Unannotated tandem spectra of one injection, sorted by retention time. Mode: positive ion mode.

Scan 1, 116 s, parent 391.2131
strong (>30%): 187.108
medium (5-30%): 84.046 126.096 142.816 158.076 167.070 171.112 183.116 188.111 196.893 199.104 209.092 226.953 229.117 249.088 271.939 278.155 304.026 304.931 326.171 328.728 351.692 355.190 362.111 367.198 368.273 389.205 389.246

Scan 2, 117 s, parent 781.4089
strong (>30%): 187.108 781.410
medium (5-30%): 141.100 171.112 199.107 209.093 339.192 355.200 356.198 367.199 553.297
weak (<5%): 126.058 155.082 181.096 204.078 322.258 323.907 345.760 357.203 368.201 382.189 466.238 475.016 478.225 535.283 554.307 594.426 622.019

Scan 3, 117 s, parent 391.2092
strong (>30%): 187.107
medium (5-30%): 104.043 107.065 116.075 125.033 126.050 127.080 158.041 162.013 181.097 189.022 189.107 201.125 209.091 226.048 229.115 235.099 253.139 255.127 268.152 296.147 319.108 326.181 349.006 349.185 361.198 367.193 381.069

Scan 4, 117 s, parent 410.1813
strong (>30%): 410.186
medium (5-30%): 133.107 156.075 181.030 183.081 195.039 229.130 230.134 254.087 254.114 281.048 281.123 303.111 315.858 320.699 321.189 337.862 351.188 354.013 358.908 361.059 370.883 374.665 388.171 393.733 402.021 406.168
weak (<5%): 86.102

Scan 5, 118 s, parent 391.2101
strong (>30%): 187.107 367.199
medium (5-30%): 102.052 141.104 153.102 155.079 169.090 171.111 181.094 188.109 191.105 199.107 201.124 204.983 210.094 229.116 282.143 297.172 298.986 302.142 326.177 332.663 355.206 386.015 391.214
weak (<5%): 225.135 241.041 358.004

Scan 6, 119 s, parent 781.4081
strong (>30%): 187.108 781.410
medium (5-30%): 141.103 169.095 171.114 181.099 188.112 199.108 201.123 229.119 258.146 278.151 355.195 367.201 368.192 553.299
weak (<5%): 155.087 204.090 209.093 252.138 266.154 292.130 326.172 356.204 427.218 464.249 535.279 736.402

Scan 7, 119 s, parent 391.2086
strong (>30%): 187.107 199.106
medium (5-30%): 149.019 168.038 169.093 171.115 181.097 188.111 201.114 227.135 229.119 230.122 253.089 258.139 367.192
weak (<5%): 101.064 209.091 224.143 233.220 268.174 293.039 298.146 317.665 337.985 348.655 349.197 373.167 389.671

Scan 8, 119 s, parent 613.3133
strong (>30%): 613.319
medium (5-30%): 127.053 129.100 157.097 169.103 173.089 213.139 241.128 242.106 258.149 283.137 301.073 316.149 327.160 388.232 398.201 400.980 405.708 411.199 416.213 429.213 505.299 534.138 535.265 542.700 550.272 598.329 604.824

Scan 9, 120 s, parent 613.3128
strong (>30%): 171.077 613.315
medium (5-30%): 129.100 157.096 171.053 173.094 185.097 228.093 255.032 258.146 309.167 314.166 316.148 317.157 327.147 345.181 398.201 399.210 416.220 484.758 493.570 509.527 535.272 535.771 536.776 578.729 598.324 611.338

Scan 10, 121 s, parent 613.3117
strong (>30%): 398.201 613.316
medium (5-30%): 116.069 131.082 157.099 161.087 163.155 173.091 186.076 201.092 201.125 204.089 213.077 238.150 258.152 271.144 314.168 316.143 370.197 380.188 381.203 398.254 399.207 416.216 458.432 490.776 535.270 598.320

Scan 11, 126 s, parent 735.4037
strong (>30%): 274.141 371.196 735.402
medium (5-30%): 141.103 169.101 171.116 195.118 196.111 200.110 201.104 204.089 266.147 303.925 320.879 365.224 373.197 404.138 442.435 485.455 520.177 551.221 593.923 623.029 654.795 661.033 664.369 732.279 732.333

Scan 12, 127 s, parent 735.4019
strong (>30%): 371.191 735.403
medium (5-30%): 141.102 169.099 199.111 266.153 274.137 372.195 664.387
weak (<5%): 138.055 167.120 169.133 171.112 177.088 195.119 197.098 266.191 274.273 337.260 354.902 365.196 372.167 434.276 484.068 613.331 643.072 655.250 665.360

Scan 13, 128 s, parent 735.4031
strong (>30%): 371.194 735.401
medium (5-30%): 141.102 169.096 195.106 204.086 266.154 274.143 294.184 337.221 372.195
weak (<5%): 83.022 197.130 256.128 266.128 266.185 271.106 275.143 288.159 338.221 366.222 373.164 559.964 567.321 622.023 665.375 683.351 733.290

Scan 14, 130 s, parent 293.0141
strong (>30%): 293.018
medium (5-30%): 103.108 105.034 114.039 131.042 133.092 134.974 149.096 161.065 161.094 162.091 164.004 176.978 207.145 215.137 219.140 227.873 238.981 246.118 267.125 268.169 273.167 276.057
weak (<5%): 136.929 158.989 272.025

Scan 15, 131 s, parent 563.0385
strong (>30%): 293.014
medium (5-30%): 292.974 294.019 295.010 295.121 311.021 314.212 315.118 369.681 560.964
weak (<5%): 144.061 172.041 272.041 273.035 291.079 291.246 293.952 334.096 337.104 376.227 397.135 410.197 429.007 448.434 454.973 501.560 525.888 558.762

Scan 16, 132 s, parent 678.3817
strong (>30%): 169.097 217.119 314.172 678.376
medium (5-30%): 105.033 141.102 169.136 204.098 226.118 281.020 294.178 300.151 314.996 315.165 337.226 364.013 365.137 365.212 439.674 448.523 489.745 507.774 558.916 561.095 566.921 583.838 590.833 597.047

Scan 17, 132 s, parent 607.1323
strong (>30%): 337.105
medium (5-30%): 126.061 144.066 158.006 193.109 213.127 217.122 232.060 246.112 271.024 272.037 290.735 294.178 294.898 314.757 337.266 338.063 338.111 363.939 375.104 427.665 437.098 463.905 464.209 476.986 516.457 524.994 562.218

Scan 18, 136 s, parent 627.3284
strong (>30%): 624.037
medium (5-30%): 134.103 144.079 204.084 228.116 243.126 245.933 249.051 269.938 288.940 289.946 315.054 331.952 335.173 337.951 343.091 351.969 431.414 457.986 465.248 494.164 513.743 519.419 536.133 552.870 576.986 623.040 625.011

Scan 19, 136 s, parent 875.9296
strong (>30%): 204.088
medium (5-30%): 126.055 144.064 153.086 168.068 183.147 186.072 240.130 264.103 366.140 450.996 494.297 547.287 549.272 553.311 610.037 624.992 628.263 630.844 664.350 682.353 722.346 724.612 728.628 754.551 775.892 848.420 875.942

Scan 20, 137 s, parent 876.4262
strong (>30%): 204.087
medium (5-30%): 126.056 138.049 144.069 167.082 168.065 186.076 195.116 203.102 366.141 387.190 397.188 401.137 536.825 563.284 564.413 584.119 670.184 682.342 774.395 774.900 783.343 876.418
weak (<5%): 199.101 338.182 694.008 735.695 866.416

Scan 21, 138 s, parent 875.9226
strong (>30%): 126.054 204.086
medium (5-30%): 144.060 168.070 178.930 185.094 186.074 199.106 203.102 205.088 282.056 387.196 400.123 437.010 480.237 496.997 522.581 542.815 552.555 581.302 611.652 672.867 774.387 774.879 812.999 840.283 874.415 875.923

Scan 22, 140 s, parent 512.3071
strong (>30%): 199.112 397.246 512.309
medium (5-30%): 116.064 141.104 169.132 171.111 187.072 197.131 213.271 215.142 216.142 219.046 231.041 258.156 280.165 298.176 299.172 310.932 355.168 357.234 365.140 379.249 387.100 413.166 430.823 439.039 465.188

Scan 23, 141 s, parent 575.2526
strong (>30%): 75.043 126.054 204.091 245.113 342.168 502.222 502.727
medium (5-30%): 84.046 138.059 138.101 186.088 205.091 208.065 213.128 237.102 246.112 273.135 288.161 339.141 343.168 399.190 423.191 441.181 484.203 493.206 494.252 500.260 503.230

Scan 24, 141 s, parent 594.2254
strong (>30%): 521.193 594.230
medium (5-30%): 126.050 130.064 138.055 144.059 229.145 239.037 275.113 313.122 313.808 339.133 387.657 396.653 406.085 456.674 461.181 476.699 494.185 498.183 512.737 517.681 520.222 521.704 522.214 585.809 591.195 591.411

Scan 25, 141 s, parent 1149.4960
strong (>30%): 245.113 342.165 399.190 800.357 1003.449 1149.499
medium (5-30%): 138.050 155.084 246.122 298.121 301.109 313.100 343.173 345.171 353.193 500.238 539.271 594.689 653.329 696.289 783.281 800.303 801.323 801.364 802.377 906.802 1004.441 1005.462

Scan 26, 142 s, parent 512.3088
strong (>30%): 199.108 298.176 397.245 398.250 512.308
medium (5-30%): 116.071 126.054 140.067 155.082 169.134 171.112 197.123 198.136 204.091 215.156 230.112 270.108 280.170 296.198 299.139 299.178 340.048 361.126 378.117 397.195 433.901 442.388 471.019

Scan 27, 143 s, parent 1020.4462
strong (>30%): 204.082 213.122 1020.451
medium (5-30%): 126.056 138.047 155.084 173.129 206.041 270.078 270.143 286.087 301.132 371.193 386.161 430.232 440.207 479.118 557.287 589.562 590.755 671.315 705.099 726.234 818.426 875.406 876.412 919.785 1002.474

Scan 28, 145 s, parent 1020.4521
strong (>30%): 213.121 1020.455
medium (5-30%): 126.054 169.074 204.086 215.123 256.131 273.137 301.131 371.193 385.147 504.213 505.219 556.245 605.253 645.265 662.273 671.322 874.394 875.403
weak (<5%): 214.132 239.069 270.145 343.769 459.192 476.220 493.957 567.259

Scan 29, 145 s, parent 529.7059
strong (>30%): 456.674 529.705
medium (5-30%): 171.111 203.138 204.083 219.965 224.956 227.069 243.038 283.043 292.089 319.963 340.012 346.917 350.258 351.123 352.082 355.131 378.153 392.155 397.154 399.650 413.240 439.918 457.179 457.687 478.202 518.804

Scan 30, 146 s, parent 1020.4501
strong (>30%): 213.123 874.391 1020.446
medium (5-30%): 138.051 155.082 169.077 186.080 203.103 204.087 214.122 215.125 256.110 257.114 270.150 273.136 284.103 301.132 371.187 384.168 394.176 441.180 504.206 556.253 557.259 567.272 671.323 672.323 875.431

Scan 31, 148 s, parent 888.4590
strong (>30%): 742.395 888.458
medium (5-30%): 126.055 186.076 201.108 225.129 267.058 268.120 311.177 312.152 339.040 409.211 410.221 494.298 495.306 495.978 496.302 564.037 586.618 589.025 611.313 622.024 649.532 699.534 702.466 743.398 744.436 792.600

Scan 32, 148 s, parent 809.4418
strong (>30%): 199.107 215.140 367.197 581.330 809.440
medium (5-30%): 141.102 144.061 168.068 169.097 171.116 199.088 204.085 209.117 218.116 266.156 286.184 289.983 296.163 313.191 315.071 329.155 368.196 378.039 383.233 384.231 484.271 510.280 563.317

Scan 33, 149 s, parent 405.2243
strong (>30%): 215.141
medium (5-30%): 81.031 116.066 141.101 142.051 156.103 169.093 181.095 199.108 201.127 225.988 229.117 252.133 268.036 278.151 286.177 291.186 292.173 296.157 323.317 329.161 352.166 361.053 362.207 367.195 382.010 383.237 392.025

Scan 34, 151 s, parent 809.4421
strong (>30%): 199.107 215.141 809.445
medium (5-30%): 141.105 144.069 171.114 181.100 215.107 217.113 266.112 278.150 286.183 292.149 296.161 326.176 367.197 369.203 372.061 383.226 384.232 496.234 540.716 563.329 581.331 582.340 653.388 654.525 750.347

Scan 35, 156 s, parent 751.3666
strong (>30%): 138.054 168.065 204.086 366.140
medium (5-30%): 126.056 151.004 169.067 170.041 181.096 186.073 205.093 211.078 217.122 299.095 366.255 393.012 408.946 413.217 442.410 527.293 545.305 546.297 568.826 598.529 626.971 670.838 732.747 748.376

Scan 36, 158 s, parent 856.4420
strong (>30%): 371.194
medium (5-30%): 169.133 186.070 195.114 204.090 217.120 227.124 274.136 349.148 367.143 372.194 383.155 384.091 406.075 417.254 501.558 505.545 543.183 568.659 602.311 655.302 664.349 664.400 671.351 683.315 714.616 720.380 763.910

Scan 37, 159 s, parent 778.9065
strong (>30%): 213.121 462.236 463.244
medium (5-30%): 86.101 141.101 186.073 217.120 266.195 268.961 296.081 296.166 312.190 327.148 365.210 365.240 381.815 440.189 465.718 472.476 568.214 592.702 613.619 615.132 629.285 669.039 683.309 721.850 777.379

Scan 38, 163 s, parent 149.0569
strong (>30%): 149.058
medium (5-30%): 105.031 121.067 122.021 124.037 132.004
weak (<5%): 130.085

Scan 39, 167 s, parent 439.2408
strong (>30%): 147.044 204.104 276.177 292.203 439.244
medium (5-30%): 116.069 148.055 161.098 205.103 221.128 222.921 255.912 269.116 275.173 277.963 292.126 304.988 322.023 339.231 360.875 367.161 395.955 404.094 407.974 408.187 413.492 421.210 437.226

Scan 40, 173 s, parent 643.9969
strong (>30%): 138.041 139.006 147.038 168.057 187.105 207.071 209.170 217.153 247.031 267.107 295.781 329.162 334.976 337.098 403.895 453.666 460.092 484.418 515.751 530.576 536.150 567.662 602.826 616.262 620.864 640.997 641.264 641.494

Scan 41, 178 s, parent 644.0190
strong (>30%): 644.015
medium (5-30%): 126.063 159.076 166.044 211.099 238.123 266.019 298.015 327.975 329.193 346.398 348.141 375.172 400.034 476.392 479.989 486.179 489.462 506.688 533.212 550.829 555.844 563.286 564.646 582.724 599.783 641.006 642.288

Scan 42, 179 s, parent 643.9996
strong (>30%): 112.073 147.047 171.114 192.073 192.102 204.094 205.031 208.063 263.783 322.966 335.079 335.109 355.015 357.193 377.128 417.159 420.948 447.108 467.137 472.007 482.190 519.470 547.231 549.461 563.725 571.426 580.740 641.338

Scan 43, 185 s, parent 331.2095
strong (>30%): 149.059
medium (5-30%): 105.027 144.075 148.993 150.050 157.082 193.034 198.961 204.080 209.035 245.071 247.098 264.933 297.129 311.045 329.155 329.189 331.213
weak (<5%): 133.101 160.130 173.007 173.088 176.039 177.013 187.010 231.167 278.032 313.181

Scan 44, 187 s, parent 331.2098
strong (>30%): 149.061 331.212
medium (5-30%): 123.081 161.098 172.033 242.094 263.142 270.108 283.118 300.023 329.192
weak (<5%): 85.027 116.976 163.134 175.055 182.057 200.050 229.199 249.152 255.115 267.936 273.047 288.977 292.166 309.956 313.072 313.126 322.011

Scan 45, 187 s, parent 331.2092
strong (>30%): 149.059 331.209
medium (5-30%): 329.194
weak (<5%): 79.059 85.029 123.080 129.056 150.060 169.021 175.113 180.970 190.039 205.080 206.064 207.124 216.099 230.104 245.058 248.021 260.015 269.097 271.211 280.172 289.689 302.933 307.310 316.146 329.148

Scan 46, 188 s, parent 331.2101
strong (>30%): 149.059 331.211
weak (<5%): 124.084 125.026 142.943 150.063 167.041 175.150 190.951 191.046 193.126 205.048 214.884 221.155 228.160 247.077 260.981 263.006 276.076 278.146 290.078 290.903 301.158 305.949 318.032 329.109 329.150 329.192

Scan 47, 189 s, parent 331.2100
strong (>30%): 331.210
medium (5-30%): 149.059 150.062 329.185
weak (<5%): 94.038 105.034 105.047 121.102 139.025 142.954 150.136 159.089 163.035 165.068 174.064 181.040 200.956 209.124 232.064 233.011 255.175 271.057 278.251 280.155 287.088 289.000 294.210 308.928

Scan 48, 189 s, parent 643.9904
strong (>30%): 110.070 159.008 162.052 163.033 167.117 169.137 177.973 197.107 208.065 227.012 249.004 326.075 334.146 346.892 346.958 373.804 376.941 412.061 454.159 477.163 478.087 510.227 558.651 583.845 635.388 638.311 641.009 641.347

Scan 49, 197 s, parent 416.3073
strong (>30%): 95.086 100.109 101.071 107.083 125.112 136.128 147.126 149.131 161.095 182.052 190.946 192.021 192.238 238.184 242.960 257.069 271.165 284.114 316.825 321.211 332.658 337.194 349.007 366.874 377.010 390.198 414.247 414.283

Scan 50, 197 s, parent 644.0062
strong (>30%): 644.013
medium (5-30%): 148.050 221.087 232.945 273.082 281.026 291.137 321.036 340.030 384.659 398.123 415.218 416.078 426.184 430.659 435.390 439.134 440.264 443.135 454.556 480.361 515.143 554.848 562.863 617.731 619.252 622.021 642.332

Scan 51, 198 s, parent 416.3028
strong (>30%): 416.301
medium (5-30%): 85.028 100.110 112.124 120.073 121.089 121.104 123.117 144.062 149.131 158.999 163.113 175.155 177.153 215.024 237.180 272.890 284.081 293.933 297.346 305.119 324.977 332.192 356.026 371.999 386.100 386.994 414.271

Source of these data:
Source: Homo sapiens
Mass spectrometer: impact
Study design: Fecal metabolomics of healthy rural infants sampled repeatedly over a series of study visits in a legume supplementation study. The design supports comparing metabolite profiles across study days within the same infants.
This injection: extract: ethanol-water (9:1); method: C18 reverse phase, ESI positive, Maxis Impact HD; clinical group: healthy; time: day 2; material: feces
Project: Malawi Legume Study
MassIVE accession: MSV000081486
